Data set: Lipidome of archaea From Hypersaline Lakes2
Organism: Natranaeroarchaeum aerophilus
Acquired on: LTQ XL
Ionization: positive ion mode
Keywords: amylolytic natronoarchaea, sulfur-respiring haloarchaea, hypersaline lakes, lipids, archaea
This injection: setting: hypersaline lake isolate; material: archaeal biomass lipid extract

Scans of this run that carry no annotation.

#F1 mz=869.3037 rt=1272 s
527.194 100
697.425 32
399.238 25
343.151 21
528.276 17
715.315 14
795.310 11
341.249 10
373.156 10
698.423 9
401.243 7
246.966 6
591.044 6
719.270 6
665.329 5
693.160 5
851.346 5
525.072 5
203.110 5
453.205 4
813.566 4
400.290 3

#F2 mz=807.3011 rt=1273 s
653.202 100
372.983 66
357.079 56
733.239 53
527.101 45
654.152 36
339.035 29
509.034 25
210.842 25
734.237 23
374.112 15
789.241 15
337.226 15
528.135 13
435.241 12
358.183 9
790.161 7
452.995 7
634.935 7
510.017 6
169.017 6
354.974 6

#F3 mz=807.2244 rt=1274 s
653.137 100
373.117 62
733.258 57
527.189 56
357.271 47
654.232 39
210.984 34
509.095 27
339.353 19
337.197 18
734.333 17
789.263 16
435.048 10
374.097 9
790.311 8
528.247 8
652.494 7
280.957 7
358.163 7
183.152 6
491.265 6
197.035 6

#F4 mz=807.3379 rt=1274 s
653.141 100
373.067 80
357.090 60
733.239 59
527.088 55
654.227 50
339.052 32
210.880 31
509.004 27
734.224 23
337.215 19
528.156 17
789.295 14
435.114 12
374.209 11
358.070 10
790.259 9
354.918 9
509.996 7
635.315 6
453.046 5
340.239 5

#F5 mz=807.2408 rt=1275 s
653.209 100
373.125 59
733.176 52
527.228 44
509.186 31
210.968 30
357.204 29
789.202 24
435.093 19
339.218 17
337.177 14
183.125 8
355.291 7
173.035 6
212.999 4
229.116 4
591.529 3
197.221 3
634.945 3
453.105 3
194.815 3
319.131 2

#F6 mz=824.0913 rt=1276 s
552.307 100
749.600 100
551.382 68
807.239 65
671.505 49
804.197 45
549.533 28
821.481 24
563.439 20
489.982 17
228.914 16
763.156 16
786.965 16
626.051 16
808.291 15
683.154 14
523.357 14
355.332 12
521.211 12
787.627 12
289.135 12
495.886 11

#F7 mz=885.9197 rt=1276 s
869.275 100
527.129 66
867.364 36
868.499 23
591.043 20
866.184 10
802.631 9
707.183 7
529.132 6
844.617 5
301.159 4
229.971 4
797.488 4
568.049 4
528.276 4
845.226 3
281.891 3
883.076 3
635.302 3
600.298 3
343.093 2
329.012 2

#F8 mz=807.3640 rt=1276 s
653.191 100
733.141 59
372.960 58
527.135 58
357.055 56
211.000 30
654.238 30
339.121 29
509.100 28
734.232 26
337.303 24
374.062 20
789.174 18
435.247 16
358.203 13
528.105 12
354.995 9
790.267 8
183.049 8
196.937 6
340.187 6
453.197 5

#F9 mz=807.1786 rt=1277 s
653.160 100
733.242 49
527.042 47
372.977 43
357.070 43
789.305 20
210.959 18
435.146 16
339.073 15
337.365 14
509.159 14
355.143 8
453.111 8
634.854 5
319.288 4
182.911 4
168.936 4
373.835 3
196.862 3
224.947 3
654.253 3
635.536 3

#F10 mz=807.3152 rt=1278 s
527.079 100
653.208 72
373.121 61
733.302 58
357.062 51
337.038 24
211.005 23
509.210 20
339.212 20
789.041 20
528.382 13
510.193 11
355.135 8
734.168 8
183.105 7
453.228 7
435.095 6
169.055 5
167.117 4
429.136 4
246.984 3
209.215 3

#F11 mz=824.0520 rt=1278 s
807.458 100
804.271 62
551.290 29
805.252 25
565.527 23
821.345 22
671.375 21
527.122 18
789.405 17
594.232 17
644.457 16
552.789 15
537.615 14
528.212 14
521.167 13
822.467 12
535.309 12
746.811 12
806.114 12
523.344 12
605.146 12
550.490 11

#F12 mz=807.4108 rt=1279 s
653.243 100
373.005 70
357.072 62
733.242 55
527.187 48
338.974 41
654.142 38
210.910 30
734.378 25
509.098 24
789.217 19
337.246 16
528.169 14
374.163 13
435.215 11
196.985 9
790.327 9
354.988 8
358.129 7
452.946 6
319.367 5
635.321 5

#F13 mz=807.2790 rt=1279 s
527.074 100
653.181 94
373.071 69
733.203 50
357.220 44
509.140 39
339.129 28
211.059 25
337.220 21
435.213 15
789.427 14
528.275 12
355.309 11
654.048 10
280.974 9
635.217 6
787.068 5
334.978 5
453.163 5
374.026 4
525.291 4
731.103 4

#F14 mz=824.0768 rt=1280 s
807.503 100
551.468 71
806.830 58
821.184 52
803.883 36
672.470 31
786.966 28
813.183 23
550.267 22
646.007 20
647.013 20
552.382 19
671.658 19
805.135 18
822.551 18
523.368 17
537.583 17
526.350 16
562.169 16
565.302 16
549.174 14
371.318 14

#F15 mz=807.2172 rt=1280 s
653.211 100
372.977 74
733.265 70
357.051 64
527.112 54
509.213 39
210.966 34
339.053 31
337.269 23
789.272 19
654.146 19
435.142 13
734.231 9
528.223 9
358.115 8
168.982 7
452.998 7
319.273 7
355.107 6
374.062 6
635.317 6
183.013 6

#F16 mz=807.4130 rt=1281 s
653.319 100
527.059 81
372.973 79
733.257 60
357.119 52
210.938 31
654.251 29
734.198 28
509.089 28
339.091 23
789.271 17
528.172 15
374.093 14
435.198 14
337.244 12
510.067 10
790.334 10
355.113 9
338.390 9
358.189 9
652.667 8
196.981 7

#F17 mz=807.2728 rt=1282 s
653.248 100
527.084 60
357.173 52
373.160 50
733.272 50
509.072 20
210.844 18
789.073 18
339.204 18
337.168 16
528.124 12
354.770 10
435.160 10
453.176 5
196.886 4
734.169 3
358.297 3
654.427 3
225.105 3
335.001 3
731.237 3
317.142 2

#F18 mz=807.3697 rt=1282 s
653.148 100
527.078 97
373.051 78
357.176 59
528.130 42
210.919 37
733.020 24
339.207 21
374.106 18
509.225 16
734.187 15
319.269 14
337.284 13
789.412 10
453.222 10
654.452 8
435.096 6
335.188 6
336.170 5
635.041 5
172.978 4
338.145 4

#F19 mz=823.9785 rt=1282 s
528.203 100
807.267 99
806.403 75
527.083 73
805.453 54
671.345 46
549.206 40
551.227 39
821.479 32
550.586 29
804.398 26
537.442 20
523.524 15
672.361 15
578.429 14
588.173 14
751.477 14
524.235 12
789.300 12
384.894 12
769.459 10
552.091 10

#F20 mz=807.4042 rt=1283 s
653.158 100
527.154 77
373.064 67
357.118 58
733.109 55
654.349 42
210.947 29
509.163 25
734.310 23
528.185 21
337.257 20
339.167 19
789.159 17
435.205 15
358.166 13
374.133 12
354.952 9
183.043 9
453.125 9
196.939 6
319.311 6
340.158 6

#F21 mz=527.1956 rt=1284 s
172.887 100
453.067 42
154.977 28
435.035 20
373.048 19
355.003 18
454.145 11
246.997 10
509.009 9
374.121 4
229.029 4
356.099 4
436.146 4
173.898 3
210.990 3
510.025 2
111.046 2
491.232 2
183.079 2

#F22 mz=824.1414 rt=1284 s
527.102 100
805.247 82
528.188 75
804.179 42
806.338 36
671.391 26
551.184 22
672.540 8
552.281 5
523.312 5
807.375 5
549.191 4
565.477 4
452.959 4
547.004 4
352.092 3
802.552 3
457.146 3
716.208 3
653.578 3
481.831 2
246.874 2

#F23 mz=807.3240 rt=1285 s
653.134 100
527.128 93
373.100 77
357.027 59
733.183 45
654.252 36
509.104 25
339.027 24
528.087 24
210.928 22
734.222 19
337.325 18
789.211 16
435.212 12
358.143 11
374.050 11
453.212 8
790.342 6
355.114 6
510.221 6
183.151 5
340.146 5

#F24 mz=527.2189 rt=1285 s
172.955 100
453.058 44
154.912 25
373.052 19
435.048 19
355.022 16
454.140 11
246.952 11
509.030 10
436.214 5
374.185 4
356.118 4
491.169 4
228.923 4
126.935 3
173.995 3
510.153 3
210.887 2
183.064 2
141.040 2
113.071 2

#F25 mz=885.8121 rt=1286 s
527.090 100
867.232 42
246.954 14
866.592 11
524.222 7
868.278 6
528.207 6
589.132 4
613.318 3
593.230 3
865.497 3
591.113 2
525.054 2

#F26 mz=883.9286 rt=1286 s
527.127 100
864.408 65
867.032 56
710.769 43
829.137 31
607.352 30
865.356 27
440.533 24
882.390 24
881.666 24
247.021 19
699.158 18
277.222 16
809.215 16
522.978 14
591.259 14
361.152 12
711.615 12
355.206 11
227.263 11
847.446 11
866.222 9

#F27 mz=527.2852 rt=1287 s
172.865 100
453.109 50
154.908 26
355.075 19
373.040 18
435.101 18
246.928 12
454.065 12
509.091 9
436.160 5
374.028 5
228.982 5
356.070 5
491.260 4
173.922 3
141.023 3
125.035 3
510.132 2
210.943 2
126.933 2
168.944 2

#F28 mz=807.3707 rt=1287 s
653.176 100
527.134 100
373.073 80
733.073 52
357.045 52
509.079 38
528.060 35
210.961 35
654.301 34
734.319 29
339.149 26
789.184 20
374.045 18
337.194 17
435.176 17
790.254 12
358.167 12
510.173 11
453.210 11
355.083 10
173.024 9
335.317 9

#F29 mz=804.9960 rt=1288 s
527.080 100
528.176 19
373.018 15
335.319 13
453.103 11
525.123 9
509.049 9
731.280 8
210.963 7
173.035 6
435.148 4
317.330 4
246.976 4
787.126 3
333.107 3
357.327 3
336.257 3
631.371 3
633.487 2
374.158 2
337.124 2
507.171 2

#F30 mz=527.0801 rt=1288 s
173.026 100
453.081 42
154.960 32
247.012 30
435.149 18
373.246 15
355.116 11
454.141 11
508.903 10
228.912 7
211.080 6
337.328 6
374.072 6
182.994 5
248.019 4
122.994 3
111.122 3
127.063 3
356.204 3
338.133 3
510.380 3
491.203 2
